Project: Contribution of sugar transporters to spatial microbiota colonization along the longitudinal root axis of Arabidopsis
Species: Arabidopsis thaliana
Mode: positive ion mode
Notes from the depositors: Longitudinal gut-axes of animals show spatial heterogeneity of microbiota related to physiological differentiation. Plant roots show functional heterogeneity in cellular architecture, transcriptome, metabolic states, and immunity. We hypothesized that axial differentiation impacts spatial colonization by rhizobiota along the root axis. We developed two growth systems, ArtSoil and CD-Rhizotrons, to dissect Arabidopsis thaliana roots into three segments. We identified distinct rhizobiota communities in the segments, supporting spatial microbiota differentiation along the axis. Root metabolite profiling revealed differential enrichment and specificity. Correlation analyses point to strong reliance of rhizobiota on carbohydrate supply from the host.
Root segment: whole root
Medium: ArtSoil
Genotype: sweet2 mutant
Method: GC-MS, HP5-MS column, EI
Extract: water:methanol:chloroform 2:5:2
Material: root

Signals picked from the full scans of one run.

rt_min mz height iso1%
21.95 231.1 6.8e3 -
21.95 293.1 6.4e3 -
21.95 294.1 5.2e3 -
21.95 332.1 3.7e3 -
21.95 257.1 3.4e3 30
21.95 252.1 3.3e3 -
21.95 241.0 2.9e3 -
21.95 237.0 2.7e3 -
21.95 89.0 2.6e3 -
21.95 333.1 2.6e3 31
21.95 247.1 2.3e3 -
21.95 345.1 2.3e3 -
21.95 156.0 2.2e3 -
21.95 223.0 2.1e3 -
21.95 317.1 1.9e3 -
21.95 141.0 1.8e3 -
21.95 227.0 1.8e3 -
21.95 323.1 1.8e3 -
21.95 162.0 1.8e3 -
21.95 232.1 7.5e3 -
21.95 113.0 2.5e3 -
21.95 183.0 1.9e3 -
21.98 87.0 1.8e3 -
21.99 319.1 6.7e3 -
21.99 265.0 5.9e3 31
21.99 231.1 3.8e3 -
21.99 320.1 2.9e3 -
21.99 190.0 2.4e3 -
21.99 345.1 2.2e3 -
21.99 344.1 1.8e3 -
21.99 230.1 9.2e3 -
21.99 305.1 8.4e3 -
21.99 433.2 7.9e3 45
21.99 293.1 4.9e3 -
21.99 306.1 3.1e3 -
21.99 435.1 2.4e3 41
21.99 523.3 2.1e3 45
22.00 318.1 7.0e3 -
22.00 291.1 2.7e3 -
22.00 307.1 2.1e3 -
22.14 243.1 2.9e3 -
22.14 354.2 7.1e3 -
22.14 361.2 5.4e3 -
22.14 450.2 2.4e3 45
22.15 205.0 4.5e3 -
22.15 279.0 3.1e3 -
22.15 362.1 2.2e3 -
22.15 431.1 1.0e4 33
22.15 415.0 5.5e3 45
22.15 325.0 3.3e3 -
22.15 339.1 3.0e3 37
22.15 145.0 2.8e3 -
22.15 271.0 2.5e3 30
22.15 403.0 2.4e3 -
22.15 399.0 2.1e3 -
22.15 266.0 2.0e3 -
22.15 295.1 1.6e4 29
22.15 341.0 1.5e4 32
22.15 503.1 1.1e4 47
22.15 267.0 8.5e3 28
22.15 369.1 8.2e3 -
22.15 401.0 4.8e3 39
22.15 505.1 4.3e3 36
22.15 370.1 3.5e3 -
22.15 235.0 2.1e3 -
22.16 206.0 2.0e3 -
22.16 417.1 1.9e3 -
22.16 371.1 1.9e3 -
22.18 169.1 5.7e3 -
22.19 299.0 4.2e3 -
22.19 230.1 3.0e3 -
22.19 316.0 2.2e3 -
22.19 258.1 1.9e3 -
22.19 315.1 5.8e3 -
22.32 467.4 1.9e3 40
22.32 378.1 1.8e3 -
22.42 361.1 1.8e3 -
22.43 378.1 2.2e3 42
22.50 165.0 2.5e3 -
22.53 455.3 2.3e3 42
22.58 156.0 1.9e3 -
22.67 119.0 6.6e3 -
22.67 134.0 4.5e3 -
22.74 319.1 1.8e3 -
22.75 243.1 3.8e3 -
22.75 361.2 1.0e4 38
22.75 264.1 4.7e3 -
22.75 271.1 3.4e3 30
22.75 232.0 2.0e3 -
22.75 169.0 4.0e3 -
22.75 305.1 1.8e3 -
22.76 155.0 1.9e3 -
22.76 206.0 1.8e3 -
22.87 145.0 2.0e3 -
22.87 299.0 3.8e3 30
22.87 401.0 2.8e3 -
22.88 295.1 1.0e4 33
22.88 503.1 6.5e3 -
22.88 369.1 5.3e3 -
22.88 415.0 3.4e3 45
22.88 324.9 2.7e3 -
22.88 341.0 1.2e4 34
22.88 504.1 3.8e3 -
22.88 505.1 2.6e3 36
22.88 279.0 2.3e3 -
22.88 284.0 1.8e3 -
22.89 370.1 2.3e3 -
23.04 487.1 3.0e3 46
23.06 297.1 1.6e4 30
23.20 297.1 9.4e3 33
23.21 232.1 5.1e3 -
23.32 71.1 6.0e3 -
23.32 151.1 2.4e3 -
23.32 109.1 5.9e3 -
23.32 161.1 5.8e3 -
23.32 143.0 5.4e3 -
23.32 160.1 4.7e3 -
23.32 123.1 4.2e3 -
23.32 120.1 4.1e3 -
23.32 111.1 4.1e3 -
23.32 134.0 3.4e3 -
23.32 215.1 3.0e3 -
23.32 137.1 3.0e3 -
23.32 132.0 2.8e3 -
23.32 125.0 2.5e3 -
23.32 162.1 2.1e3 -
23.32 199.1 2.1e3 -
23.32 95.1 1.0e4 -
23.32 367.3 9.9e3 34
23.32 121.1 8.8e3 -
23.32 145.1 8.2e3 -
23.32 255.1 8.0e3 24
23.32 81.1 7.9e3 -
23.32 107.1 7.0e3 -
23.32 163.1 6.3e3 21
23.32 105.0 6.1e3 -
23.32 93.0 5.2e3 -
23.32 91.0 5.1e3 -
23.32 130.0 5.1e3 -
23.32 261.2 4.8e3 31
23.32 175.1 3.9e3 -
23.32 203.1 3.6e3 -
23.32 155.0 3.4e3 -
23.32 457.4 3.3e3 -
23.32 173.1 3.3e3 -
23.32 146.1 3.2e3 -
23.32 157.0 3.2e3 -
23.32 158.0 2.6e3 -
23.32 106.0 2.3e3 -
23.32 136.0 1.9e3 -
23.32 289.2 1.9e3 -
23.32 196.0 1.8e3 -
23.32 187.0 1.8e3 -
23.33 472.4 1.1e4 41
23.33 119.0 8.1e3 -
23.33 342.2 6.3e3 -
23.33 213.1 4.3e3 -
23.33 233.1 2.8e3 -
23.33 315.1 2.6e3 -
23.33 201.1 2.4e3 -
23.33 271.0 2.3e3 -
23.33 185.1 2.2e3 -
23.33 144.0 2.1e3 -
23.33 108.0 2.1e3 -
23.33 171.0 2.0e3 -
23.33 159.1 7.0e3 -
23.33 189.1 3.3e3 -
23.33 259.1 3.0e3 -
23.33 122.0 2.1e3 -
23.33 247.1 2.0e3 27
23.33 231.1 1.8e3 -
23.33 229.1 2.1e3 -
23.34 257.1 7.1e3 -
23.34 232.1 5.3e3 -
23.34 361.2 4.1e3 -
23.34 243.0 3.3e3 -
23.34 169.0 2.6e3 -
23.34 258.1 5.8e3 -
23.34 362.1 2.0e3 -
23.40 204.1 5.7e3 -
23.47 218.1 5.7e3 -
23.47 101.0 2.3e3 -
23.52 69.1 1.4e4 -
23.52 81.1 1.2e4 -
23.52 143.1 5.4e3 -
23.52 239.1 3.2e3 -
23.52 185.1 3.0e3 -
23.52 187.1 2.9e3 -
23.52 106.0 2.2e3 -
23.52 119.0 9.0e3 -
23.52 107.1 7.4e3 -
23.52 213.1 6.9e3 -
23.52 93.0 6.3e3 -
23.52 351.3 6.2e3 -
23.52 161.1 6.0e3 -
23.52 343.1 5.6e3 -
23.52 67.0 5.4e3 -
23.52 173.1 5.1e3 -
23.52 157.1 4.6e3 -
23.52 354.3 4.2e3 -
23.52 123.0 4.1e3 -
23.52 199.1 3.8e3 -
23.52 120.0 3.8e3 -
23.52 155.1 3.6e3 -
23.52 189.1 3.4e3 -
23.52 211.1 3.3e3 -
23.52 171.1 3.0e3 -
23.52 158.0 2.8e3 -
23.52 137.0 2.8e3 -
23.52 228.1 2.5e3 -
23.52 201.1 2.5e3 -
23.52 132.0 2.5e3 -
23.52 214.1 2.4e3 -
23.52 203.1 2.4e3 -
23.52 241.2 2.3e3 -
23.52 94.0 2.0e3 -
23.52 144.0 1.9e3 -
23.52 295.1 1.8e3 -
23.52 159.1 1.0e4 -
23.52 145.1 9.8e3 -
23.52 97.1 8.7e3 -
23.52 95.1 8.3e3 -
23.52 355.2 8.3e3 30
23.52 105.0 7.5e3 -
23.52 379.3 7.1e3 25
23.52 91.0 6.6e3 -
23.52 121.1 6.4e3 -
23.52 139.1 6.2e3 -
23.52 215.1 5.7e3 26
23.52 130.0 5.2e3 -
23.52 271.2 4.3e3 24
23.52 158.1 3.2e3 -
23.52 134.0 3.2e3 -
23.52 160.1 3.1e3 -
23.52 372.2 3.0e3 -
23.52 352.2 2.8e3 -
23.52 344.2 2.7e3 -
23.52 469.4 2.7e3 44
23.52 227.1 2.6e3 -
23.52 169.1 2.5e3 -
23.52 229.1 2.5e3 -
23.52 243.1 2.2e3 -
23.52 110.1 2.0e3 -
23.52 141.0 1.8e3 -
23.52 122.0 1.7e3 -
23.52 484.5 1.6e4 37
23.52 109.1 5.5e3 -
23.52 175.1 3.0e3 -
23.52 108.0 2.1e3 -
23.53 146.1 3.5e3 -
23.67 219.1 4.5e3 -
23.67 229.0 2.1e3 -
23.67 321.1 1.6e4 27
23.67 232.1 9.4e3 -
23.67 129.0 9.1e3 -
23.67 103.0 8.0e3 -
23.67 169.1 7.5e3 17
23.67 243.1 5.9e3 -
23.67 305.1 3.3e3 -
23.67 233.0 2.9e3 -
23.67 157.0 2.7e3 -
23.67 319.1 2.7e3 -
23.67 346.0 2.5e3 -
23.67 306.1 2.5e3 -
23.67 203.0 1.9e3 -
23.67 334.1 1.9e3 -
23.68 361.2 1.6e4 35
23.68 218.1 9.4e3 -
23.68 271.1 6.4e3 28
23.68 320.1 3.6e3 -
23.68 189.0 2.9e3 -
23.68 262.1 2.5e3 -
23.68 245.0 2.3e3 -
23.68 257.0 2.2e3 -
23.68 231.0 2.2e3 -
23.68 244.1 1.8e3 -
23.68 205.1 4.1e3 -
23.70 431.1 4.1e3 37
23.70 505.1 2.2e3 37
23.70 296.1 2.5e3 -
23.70 295.1 7.2e3 -
23.70 430.1 6.5e3 -
23.70 504.1 3.7e3 -
23.70 369.1 3.5e3 -
23.70 297.0 2.1e3 -
23.71 429.1 1.3e4 -
23.71 415.0 2.9e3 43
23.71 324.9 2.3e3 -
23.71 503.1 4.7e3 -
23.71 400.9 2.2e3 -
23.75 483.4 1.8e3 -
23.78 67.0 2.0e3 -
23.88 346.1 1.8e3 -
23.91 232.1 2.1e3 -
23.92 283.1 7.7e3 -
23.92 211.1 3.5e3 -
23.92 104.0 3.1e3 -
23.92 154.0 2.1e3 -
23.92 225.1 1.9e3 -
23.92 297.2 1.9e3 -
23.92 223.0 1.9e3 -
23.92 215.2 1.6e4 -
23.92 67.1 1.5e4 -
23.92 134.1 1.2e4 -
23.92 162.1 1.2e4 -
23.92 171.1 1.2e4 -
23.92 106.1 9.9e3 -
23.92 151.1 9.7e3 -
23.92 273.2 8.3e3 -
23.92 228.2 7.6e3 -
23.92 94.1 7.4e3 -
23.92 115.0 7.4e3 -
23.92 118.1 7.2e3 -
23.92 235.2 6.5e3 25
23.92 196.1 6.4e3 -
23.92 110.1 6.3e3 -
23.92 200.1 6.1e3 -
23.92 195.1 5.8e3 -
23.92 116.0 5.3e3 -
23.92 216.2 4.8e3 -
23.92 101.0 4.5e3 -
23.92 182.1 4.3e3 -
23.92 178.1 4.2e3 -
23.92 186.1 4.1e3 -
23.92 269.1 4.0e3 29
23.92 342.1 4.0e3 -
23.92 80.0 3.6e3 -
23.92 353.3 3.3e3 -
23.92 248.2 3.3e3 -
23.92 239.1 3.2e3 -
23.92 243.1 3.1e3 -
23.92 315.1 3.0e3 -
23.92 170.0 2.7e3 -
23.92 230.1 2.7e3 -
23.92 284.1 2.6e3 -
23.92 61.0 2.4e3 -
23.92 458.3 2.3e3 32
23.92 152.0 2.1e3 -
23.92 271.1 1.8e3 -
23.92 117.1 1.5e4 -
23.92 189.1 1.5e4 -
23.92 157.1 1.5e4 -
23.92 355.3 1.4e4 -
23.92 329.3 1.4e4 33
23.92 201.1 1.3e4 -
23.92 303.3 1.3e4 28
23.92 199.1 1.3e4 -
23.92 137.1 1.2e4 -
23.92 158.1 1.1e4 -
23.92 247.2 1.1e4 -
23.92 261.2 1.1e4 22
23.92 125.1 1.1e4 -
23.92 259.2 1.1e4 28
23.92 108.1 1.0e4 -
23.92 185.1 1.0e4 -
23.92 354.3 1.0e4 -
23.92 245.2 9.8e3 26
23.92 144.1 9.8e3 -
23.92 214.1 9.5e3 -
23.92 187.1 9.4e3 -
23.92 229.2 9.3e3 -
23.92 99.1 9.2e3 15
23.92 368.3 8.5e3 33
23.92 287.2 8.2e3 -
23.92 169.1 8.0e3 -
23.92 197.1 7.9e3 -
23.92 302.3 7.5e3 -
23.92 136.1 7.4e3 -
23.92 179.1 7.1e3 -
23.92 241.2 7.1e3 -
23.92 233.2 6.8e3 -
23.92 221.2 6.6e3 -
23.92 205.1 6.5e3 -
23.92 288.3 6.3e3 -
23.92 395.4 6.0e3 -
23.92 156.0 5.8e3 -
23.92 234.2 5.7e3 -
23.92 181.1 5.5e3 -
23.92 172.1 5.5e3 -
23.92 92.1 5.3e3 -
23.92 141.1 4.8e3 -
23.92 142.1 4.4e3 -
23.92 176.1 4.4e3 -
23.92 289.3 4.2e3 -
23.92 190.1 4.1e3 -
23.92 188.1 3.8e3 -
23.92 89.0 3.6e3 -
23.92 153.1 3.5e3 -
23.92 202.1 3.4e3 -
23.92 345.2 3.2e3 -
23.92 167.1 3.1e3 -
23.92 84.1 3.1e3 -
23.92 68.1 3.0e3 -
23.92 339.2 3.0e3 -
23.92 250.1 2.9e3 -
23.92 198.1 2.9e3 -
23.92 168.0 2.8e3 -
23.92 242.1 2.7e3 -
23.92 210.0 2.5e3 -
23.92 194.1 2.5e3 -
